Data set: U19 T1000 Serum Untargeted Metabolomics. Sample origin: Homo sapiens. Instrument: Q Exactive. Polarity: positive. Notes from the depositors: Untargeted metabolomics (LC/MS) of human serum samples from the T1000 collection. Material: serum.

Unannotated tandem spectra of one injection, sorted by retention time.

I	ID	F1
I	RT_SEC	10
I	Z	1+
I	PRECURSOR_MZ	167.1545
• Mz=84.9599 | i=100.0
• Mz=102.9704 | i=13.5
• Mz=120.9811 | i=3.3
• Mz=125.9865 | i=5.7
• Mz=128.0195 | i=3.4
• Mz=143.9971 | i=4.6
• Mz=167.1545 | i=11.9

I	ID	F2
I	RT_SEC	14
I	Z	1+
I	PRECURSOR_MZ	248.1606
• Mz=80.9481 | i=30.1
• Mz=82.9451 | i=2.2
• Mz=118.0865 | i=12.0
• Mz=120.0034 | i=2.8
• Mz=128.1186 | i=4.0
• Mz=134.0192 | i=10.9
• Mz=136.0486 | i=19.8
• Mz=173.0302 | i=4.8
• Mz=191.0408 | i=100.0
• Mz=191.0771 | i=22.4
• Mz=192.0442 | i=3.9
• Mz=214.0066 | i=3.9
• Mz=230.1501 | i=3.6

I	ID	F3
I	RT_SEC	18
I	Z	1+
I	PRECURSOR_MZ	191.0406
• Mz=62.9822 | i=7.9
• Mz=80.9480 | i=13.6
• Mz=82.9451 | i=2.7
• Mz=83.0218 | i=1.7
• Mz=88.0394 | i=1.7
• Mz=100.0215 | i=0.9
• Mz=128.0233 | i=0.9
• Mz=132.8898 | i=1.2
• Mz=132.9875 | i=19.0
• Mz=133.0651 | i=1.0
• Mz=134.0191 | i=9.1
• Mz=135.0031 | i=35.2
• Mz=146.0273 | i=5.3
• Mz=173.0301 | i=20.2
• Mz=174.0141 | i=2.9
• Mz=174.0336 | i=1.3
• Mz=174.9981 | i=1.2
• Mz=191.0407 | i=100.0

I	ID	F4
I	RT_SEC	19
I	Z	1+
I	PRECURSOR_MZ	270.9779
• Mz=80.9480 | i=41.7
• Mz=82.9451 | i=11.1
• Mz=90.9767 | i=3.0
• Mz=96.9219 | i=4.1
• Mz=104.9925 | i=21.0
• Mz=116.9925 | i=4.4
• Mz=135.0032 | i=100.0
• Mz=136.0065 | i=3.5
• Mz=165.0136 | i=4.2
• Mz=203.0531 | i=3.1
• Mz=212.9997 | i=6.2
• Mz=214.0065 | i=4.2
• Mz=234.9816 | i=9.7

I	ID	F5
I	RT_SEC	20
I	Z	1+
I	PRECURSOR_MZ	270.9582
• Mz=80.9480 | i=100.0
• Mz=82.9451 | i=18.4
• Mz=104.9924 | i=9.4
• Mz=135.0031 | i=76.6
• Mz=136.0064 | i=2.9
• Mz=176.0659 | i=2.3
• Mz=212.9998 | i=15.2
• Mz=214.0068 | i=2.0
• Mz=234.9816 | i=25.8

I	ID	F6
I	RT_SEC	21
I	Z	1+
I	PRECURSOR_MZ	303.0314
• Mz=80.9480 | i=23.1
• Mz=82.9450 | i=7.9
• Mz=90.9768 | i=5.4
• Mz=120.0035 | i=2.8
• Mz=132.9874 | i=2.6
• Mz=135.0031 | i=100.0
• Mz=140.1184 | i=2.8
• Mz=143.0317 | i=3.4
• Mz=150.0141 | i=2.9
• Mz=164.9207 | i=3.0
• Mz=176.0660 | i=83.0
• Mz=177.0248 | i=3.1
• Mz=177.0693 | i=13.2
• Mz=182.0791 | i=2.4
• Mz=184.9802 | i=5.5
• Mz=191.0406 | i=4.9
• Mz=234.9818 | i=5.2
• Mz=245.0749 | i=16.0

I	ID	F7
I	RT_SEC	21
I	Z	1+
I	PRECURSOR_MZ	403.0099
• Mz=80.9480 | i=47.2
• Mz=82.9451 | i=19.0
• Mz=90.9767 | i=7.3
• Mz=132.9874 | i=9.4
• Mz=135.0030 | i=42.2
• Mz=136.1659 | i=7.0
• Mz=149.0188 | i=36.2
• Mz=159.0282 | i=11.7
• Mz=162.0501 | i=7.5
• Mz=164.9207 | i=89.0
• Mz=169.9865 | i=6.5
• Mz=176.0660 | i=100.0
• Mz=191.0406 | i=8.0
• Mz=212.9999 | i=11.7
• Mz=222.8790 | i=42.0
• Mz=226.0451 | i=74.7
• Mz=227.0486 | i=15.2
• Mz=234.9818 | i=16.3

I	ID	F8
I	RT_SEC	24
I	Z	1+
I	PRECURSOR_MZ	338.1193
• Mz=80.9480 | i=26.0
• Mz=82.9452 | i=13.1
• Mz=90.9767 | i=6.0
• Mz=104.9925 | i=6.2
• Mz=135.0032 | i=30.7
• Mz=149.0188 | i=5.3
• Mz=158.9636 | i=5.6
• Mz=159.0278 | i=4.0
• Mz=164.9207 | i=24.2
• Mz=172.9799 | i=3.5
• Mz=176.0661 | i=100.0
• Mz=177.0693 | i=4.7
• Mz=203.0533 | i=6.5
• Mz=234.9817 | i=11.0
• Mz=236.2482 | i=3.9
• Mz=248.0872 | i=12.9
• Mz=309.7500 | i=3.6
• Mz=338.1186 | i=6.0

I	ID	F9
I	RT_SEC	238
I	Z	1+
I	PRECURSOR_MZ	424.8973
• Mz=87.0745 | i=5.2
• Mz=89.0331 | i=5.1
• Mz=90.9767 | i=100.0
• Mz=91.8911 | i=8.1
• Mz=128.9059 | i=6.2
• Mz=132.0470 | i=4.8
• Mz=143.9146 | i=5.2
• Mz=185.0009 | i=5.1
• Mz=220.9348 | i=65.5
• Mz=234.9105 | i=6.0
• Mz=260.9981 | i=6.3
• Mz=268.8958 | i=5.0
• Mz=288.9220 | i=42.0
• Mz=296.1164 | i=5.1
• Mz=316.6879 | i=6.0
• Mz=344.0637 | i=5.6
• Mz=344.6818 | i=5.6
• Mz=393.2111 | i=6.7

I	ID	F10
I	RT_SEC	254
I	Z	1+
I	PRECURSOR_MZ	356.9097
• Mz=64.9692 | i=2.3
• Mz=77.9836 | i=2.7
• Mz=80.9479 | i=3.1
• Mz=90.9767 | i=100.0
• Mz=118.0864 | i=3.3
• Mz=180.1102 | i=2.4
• Mz=214.2509 | i=2.5
• Mz=220.9348 | i=68.8
• Mz=221.9389 | i=3.5
• Mz=225.9125 | i=3.7
• Mz=226.1880 | i=2.6
• Mz=288.9225 | i=26.0
• Mz=340.3234 | i=2.8

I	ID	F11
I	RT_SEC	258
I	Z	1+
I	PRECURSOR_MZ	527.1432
• Mz=51.0715 | i=4.6
• Mz=79.8814 | i=6.5
• Mz=89.0598 | i=8.6
• Mz=90.9767 | i=11.6
• Mz=135.8865 | i=7.6
• Mz=178.9694 | i=6.4
• Mz=219.0188 | i=7.7
• Mz=275.0656 | i=100.0
• Mz=276.0693 | i=12.2
• Mz=462.8573 | i=6.9

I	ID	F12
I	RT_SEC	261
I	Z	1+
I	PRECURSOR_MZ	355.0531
• Mz=90.9767 | i=25.0
• Mz=91.8918 | i=3.8
• Mz=118.9720 | i=6.6
• Mz=167.0856 | i=4.2
• Mz=220.9345 | i=11.5
• Mz=287.0656 | i=100.0
• Mz=288.0686 | i=15.9
• Mz=288.9221 | i=5.9

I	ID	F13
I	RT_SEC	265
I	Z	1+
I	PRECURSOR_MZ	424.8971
• Mz=61.0040 | i=3.5
• Mz=90.9768 | i=100.0
• Mz=94.8775 | i=4.0
• Mz=178.8834 | i=5.3
• Mz=216.0753 | i=4.4
• Mz=220.9349 | i=89.9
• Mz=233.1537 | i=4.7
• Mz=277.8034 | i=4.5
• Mz=288.9220 | i=40.2
• Mz=418.1489 | i=5.1

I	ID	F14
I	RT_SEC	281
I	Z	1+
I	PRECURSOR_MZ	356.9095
• Mz=80.9480 | i=3.8
• Mz=90.9767 | i=100.0
• Mz=91.8917 | i=2.4
• Mz=164.8640 | i=2.1
• Mz=220.9348 | i=50.4
• Mz=221.8458 | i=2.5
• Mz=243.8602 | i=2.3
• Mz=244.3022 | i=2.8
• Mz=266.2351 | i=2.3
• Mz=288.9221 | i=24.8
• Mz=289.1751 | i=2.5
• Mz=307.2754 | i=2.5

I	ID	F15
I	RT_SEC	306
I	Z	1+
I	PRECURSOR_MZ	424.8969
• Mz=50.9676 | i=2.4
• Mz=56.0066 | i=2.3
• Mz=56.9162 | i=2.4
• Mz=66.9128 | i=3.4
• Mz=80.9481 | i=3.9
• Mz=89.0598 | i=6.7
• Mz=90.9767 | i=100.0
• Mz=104.0244 | i=2.9
• Mz=163.8433 | i=3.7
• Mz=195.1232 | i=3.7
• Mz=217.1719 | i=3.3
• Mz=220.9346 | i=78.6
• Mz=288.9220 | i=34.7
• Mz=366.7735 | i=4.0

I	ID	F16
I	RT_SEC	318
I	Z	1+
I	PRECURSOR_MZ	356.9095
• Mz=80.9481 | i=5.9
• Mz=90.9767 | i=100.0
• Mz=91.8900 | i=2.6
• Mz=91.8925 | i=7.6
• Mz=129.0861 | i=2.5
• Mz=171.8856 | i=2.5
• Mz=173.2028 | i=3.3
• Mz=203.1338 | i=2.6
• Mz=204.2436 | i=2.3
• Mz=220.9348 | i=56.4
• Mz=288.1918 | i=2.6
• Mz=288.9223 | i=24.5
• Mz=305.2486 | i=3.1

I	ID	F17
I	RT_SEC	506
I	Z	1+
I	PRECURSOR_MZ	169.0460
• Mz=84.9598 | i=100.0
• Mz=85.9632 | i=22.8
• Mz=86.9559 | i=55.6
• Mz=86.9641 | i=29.7
• Mz=87.9560 | i=12.2
• Mz=88.9527 | i=86.1
• Mz=100.0245 | i=11.6
• Mz=102.9704 | i=11.5
• Mz=104.9663 | i=10.7
• Mz=106.9633 | i=16.3
• Mz=118.0351 | i=37.0
• Mz=124.1124 | i=8.1
• Mz=128.0195 | i=34.1
• Mz=136.0459 | i=14.8
• Mz=146.0301 | i=93.4
• Mz=147.0311 | i=11.2
• Mz=164.0403 | i=9.5
• Mz=169.0458 | i=5.9

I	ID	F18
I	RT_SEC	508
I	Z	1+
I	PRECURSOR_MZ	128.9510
• Mz=77.9990 | i=16.6
• Mz=86.0065 | i=8.0
• Mz=87.0041 | i=100.0
• Mz=87.0554 | i=3.6
• Mz=88.9527 | i=8.7
• Mz=96.0094 | i=9.0
• Mz=111.9685 | i=4.1
• Mz=113.9639 | i=53.4
